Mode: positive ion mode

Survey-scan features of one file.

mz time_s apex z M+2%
141.959 16 1.3e2 - -
114.988 42 1.3e2 - -
182.962 42 3.2e2 - -
640.879 42 1.6e2 - -
638.881 42 1.4e2 - -
382.930 42 1.3e2 - -
224.992 42 1.3e2 - -
639.879 42 1.1e2 - -
413.881 42 1.0e2 - -
268.949 42 1.0e2 - -
201.975 42 8.6e1 - -
643.870 42 6.4e1 - -
410.922 42 6.2e1 - -
110.001 43 7.5e2 - -
111.011 43 2.4e2 - -
200.974 43 2.4e2 - -
225.988 43 1.3e2 1 -
254.943 43 1.2e2 - -
151.037 43 1.1e2 - -
183.966 43 9.8e1 - -
384.927 43 8.5e1 - -
202.974 43 8.5e1 - -
383.926 43 8.5e1 - -
231.924 43 7.2e1 - -
255.945 43 6.3e1 - -
112.970 43 6.1e1 - -
112.007 43 2.3e2 - -
140.963 43 1.9e2 - -
213.917 43 1.5e2 - -
641.882 43 1.2e2 - -
128.021 43 1.2e2 - -
184.963 43 1.1e2 - -
214.915 44 7.0e1 - -
526.755 46 3.5e2 - -
778.638 46 1.4e2 - -
610.714 46 1.2e2 - -
780.637 46 1.1e2 - -
1030.514 46 1.0e2 - -
864.590 46 9.8e1 - -
948.560 46 9.5e1 - -
710.652 47 2.0e2 - -
528.754 47 1.8e2 - -
962.532 47 1.3e2 - -
796.608 47 1.3e2 - -
444.795 47 1.1e2 - -
1132.451 47 1.0e2 - -
358.834 47 9.0e1 - -
290.844 47 2.9e3 - -
206.880 47 1.8e3 - -
542.726 47 1.3e3 1 50
292.847 47 1.0e3 - -
458.767 47 9.7e2 - -
274.876 47 2.6e2 - -
374.810 47 2.3e2 - -
626.690 47 2.1e2 - -
546.728 47 1.9e2 - -
800.574 47 1.7e2 - -
878.574 47 1.6e2 - -
294.845 47 1.4e2 - -
712.649 47 1.3e2 - -
964.528 47 1.3e2 - -
1052.460 47 1.2e2 - -
1136.423 47 1.2e2 - -
1048.489 47 1.1e2 - -
376.809 47 8.2e1 - -
1214.410 47 8.2e1 - -
1120.455 47 7.8e1 - -
966.519 47 7.7e1 - -
1298.367 47 7.7e1 - -
720.613 47 6.6e1 - -
612.714 47 6.5e1 - -
207.893 47 6.4e1 - -
888.536 47 6.3e1 - -
956.538 47 5.9e1 - -
1382.335 47 5.9e1 - -
1372.330 47 5.5e1 - -
1224.371 47 5.4e1 - -
1472.270 47 5.3e1 - -
122.922 48 1.0e3 - -
208.886 48 5.9e2 - -
380.767 48 2.5e2 - -
124.925 48 2.2e2 - -
634.648 48 1.8e2 - -
464.730 48 1.7e2 - -
291.855 48 1.5e2 - -
882.567 48 6.7e1 - -
1093.440 48 5.4e1 - -
212.848 49 4.9e2 - -
214.846 49 1.4e2 - -
185.033 49 5.3e2 - -
175.120 49 1.5e2 - -
105.111 49 1.0e2 - -
778.628 49 6.0e1 - -
104.102 50 5.8e2 - -
147.077 50 3.9e2 - -
174.894 50 2.1e2 - -
184.074 50 1.5e2 - -
258.113 50 1.1e2 - -
148.059 51 5.5e2 - -
130.048 51 4.1e2 - -
